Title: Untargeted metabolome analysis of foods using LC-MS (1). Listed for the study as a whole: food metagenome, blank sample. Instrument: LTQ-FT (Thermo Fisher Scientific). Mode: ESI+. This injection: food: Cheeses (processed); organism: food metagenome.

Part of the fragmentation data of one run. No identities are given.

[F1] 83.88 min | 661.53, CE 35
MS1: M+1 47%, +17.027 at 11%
#M/Z,Abund
184.213,32
195.175,6
226.012,10
237.110,10
246.177,7
288.239,26
345.933,15
377.269,6
391.383,6
405.452,12
429.656,15
467.333,5
491.477,15
495.565,17
497.733,8
517.530,6
520.529,9
542.001,10
543.644,25
545.484,20
546.378,18
551.620,9
557.438,8
559.805,8
563.381,18
572.312,5
584.581,12
588.531,22
589.187,24
600.973,9
611.764,13
617.483,4
625.617,61
643.548,100
653.531,15

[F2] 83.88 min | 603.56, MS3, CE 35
#M/Z,Abund
235.292,4
247.309,17
265.263,100
318.125,3
321.202,16
322.514,2
339.392,35
341.372,6
511.830,4
528.659,3
529.590,16

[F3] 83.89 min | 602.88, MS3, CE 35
#M/Z,Abund
177.330,21
201.176,5
247.115,58
256.057,12
265.196,100
319.334,8
321.324,32
323.231,11
339.618,5
431.972,3
529.533,29
555.634,14
557.741,21

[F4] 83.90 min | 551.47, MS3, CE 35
#M/Z,Abund
149.673,53
211.217,100
221.286,23

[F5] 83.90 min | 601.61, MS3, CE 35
#M/Z,Abund
188.757,10
199.209,15
207.253,14
260.241,19
263.304,27
265.210,100
301.556,21
316.846,26
317.686,32
319.559,29
337.341,23
341.795,29
429.884,5

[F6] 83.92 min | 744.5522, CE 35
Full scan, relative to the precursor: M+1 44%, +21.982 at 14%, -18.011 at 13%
#M/Z,Abund
603.550,100

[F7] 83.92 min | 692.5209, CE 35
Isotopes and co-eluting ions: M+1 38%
#M/Z,Abund
550.808,6
551.507,100
552.126,3
673.541,2

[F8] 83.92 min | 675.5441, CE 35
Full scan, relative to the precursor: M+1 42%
#M/Z,Abund
501.787,39
535.018,5
637.325,8
656.561,21
657.701,100

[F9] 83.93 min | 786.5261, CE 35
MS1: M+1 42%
#M/Z,Abund
341.354,2
600.853,17
601.542,100
639.561,3
743.645,3
750.329,4

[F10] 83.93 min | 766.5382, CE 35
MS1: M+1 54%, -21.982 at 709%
#M/Z,Abund
226.210,10
331.263,3
625.578,100
643.841,4
720.798,5

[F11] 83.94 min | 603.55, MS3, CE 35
#M/Z,Abund
217.253,4
237.382,2
247.052,38
265.335,100
303.466,4
319.427,3
321.401,11
331.490,16
339.402,38
357.262,2
373.412,6
431.681,3
529.560,24
586.102,7

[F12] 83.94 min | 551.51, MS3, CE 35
#M/Z,Abund
168.560,22
211.115,34
239.269,93
249.179,62
257.335,78
267.039,79
313.351,100

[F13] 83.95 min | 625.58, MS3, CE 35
#M/Z,Abund
178.868,5
202.840,6
223.310,12
227.054,4
259.307,7
276.862,11
313.153,2
339.466,4
341.359,100
497.502,9
545.855,6

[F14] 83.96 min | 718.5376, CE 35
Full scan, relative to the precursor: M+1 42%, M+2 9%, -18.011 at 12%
#M/Z,Abund
577.514,100
578.557,13

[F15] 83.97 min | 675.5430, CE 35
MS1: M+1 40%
#M/Z,Abund
311.874,5
447.359,16
486.293,13
528.233,14
555.486,8
590.032,29
592.408,5
598.474,10
600.401,7
607.050,3
613.138,4
617.389,25
632.608,19
657.478,100

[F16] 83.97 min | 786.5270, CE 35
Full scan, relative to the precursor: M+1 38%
#M/Z,Abund
585.322,3
601.002,10
601.603,100
639.666,3
750.637,4
768.287,4

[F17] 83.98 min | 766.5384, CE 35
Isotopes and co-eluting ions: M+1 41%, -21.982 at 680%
#M/Z,Abund
341.359,3
625.582,100
723.374,9
748.712,3

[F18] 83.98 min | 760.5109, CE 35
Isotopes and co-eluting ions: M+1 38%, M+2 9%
#M/Z,Abund
269.218,4
305.776,4
473.270,5
575.537,100
622.500,12
663.542,4
742.929,4

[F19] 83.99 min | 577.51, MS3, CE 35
#M/Z,Abund
219.214,15
239.031,34
247.425,15
265.225,100
313.395,26
391.322,9

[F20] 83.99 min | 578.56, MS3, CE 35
#M/Z,Abund
172.661,4
181.255,6
221.036,5
223.148,6
237.343,19
238.425,20
239.226,25
246.763,5
247.377,38
265.212,100
266.305,7
267.206,21
294.400,8
295.348,3
309.199,10
313.392,10
317.446,8
321.480,17
340.220,4
388.137,4
415.706,10
503.662,16
504.727,13
522.747,6

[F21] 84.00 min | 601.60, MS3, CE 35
#M/Z,Abund
199.384,15
201.038,30
243.466,10
247.251,59
263.032,21
265.337,16
317.383,100
339.189,16
341.464,72
356.615,9
362.428,33

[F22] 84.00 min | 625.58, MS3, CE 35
#M/Z,Abund
239.451,4
241.216,6
269.108,3
325.319,4
341.330,100

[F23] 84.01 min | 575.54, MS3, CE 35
#M/Z,Abund
207.465,30
237.323,38
239.012,50
263.282,100
501.695,64
517.663,27

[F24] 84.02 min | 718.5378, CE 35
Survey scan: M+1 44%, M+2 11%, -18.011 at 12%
#M/Z,Abund
577.569,100
578.569,37

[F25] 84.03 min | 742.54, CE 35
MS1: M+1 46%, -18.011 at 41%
#M/Z,Abund
601.544,100

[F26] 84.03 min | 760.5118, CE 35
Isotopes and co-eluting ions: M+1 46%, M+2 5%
#M/Z,Abund
335.048,3
567.637,2
575.603,100
603.679,4
619.621,3
699.508,7
701.551,3
714.486,2
717.807,2
742.636,6
743.312,8

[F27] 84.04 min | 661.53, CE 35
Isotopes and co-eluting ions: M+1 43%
#M/Z,Abund
224.238,34
292.339,5
329.392,9
393.461,5
395.208,29
398.168,7
428.290,18
461.555,5
497.388,19
515.514,9
520.717,6
523.685,4
533.206,9
567.545,6
578.682,5
612.560,7
615.389,10
617.460,15
620.872,7
643.332,100
645.468,9

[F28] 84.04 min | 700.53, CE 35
#M/Z,Abund
337.240,20
364.400,100
575.589,8
682.552,18
683.390,5

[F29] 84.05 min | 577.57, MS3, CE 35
#M/Z,Abund
191.075,8
195.042,4
215.236,13
222.676,13
237.123,70
239.003,100
247.242,38
257.405,7
265.349,69
266.988,10
275.317,5
293.292,16
321.322,45
323.446,15
325.203,10
429.635,22
485.525,18

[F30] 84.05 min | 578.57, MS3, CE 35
#M/Z,Abund
165.325,5
173.176,2
177.062,2
187.168,3
189.191,7
192.229,2
203.085,2
219.232,2
221.200,4
237.179,15
238.476,5
239.199,41
246.169,7
247.268,13
248.218,11
249.290,11
265.338,100
267.260,4
293.322,13
294.878,4
296.589,2
314.530,3
320.933,7
321.540,6
323.179,4
327.562,5
340.305,4
405.119,5
503.578,22
504.579,2
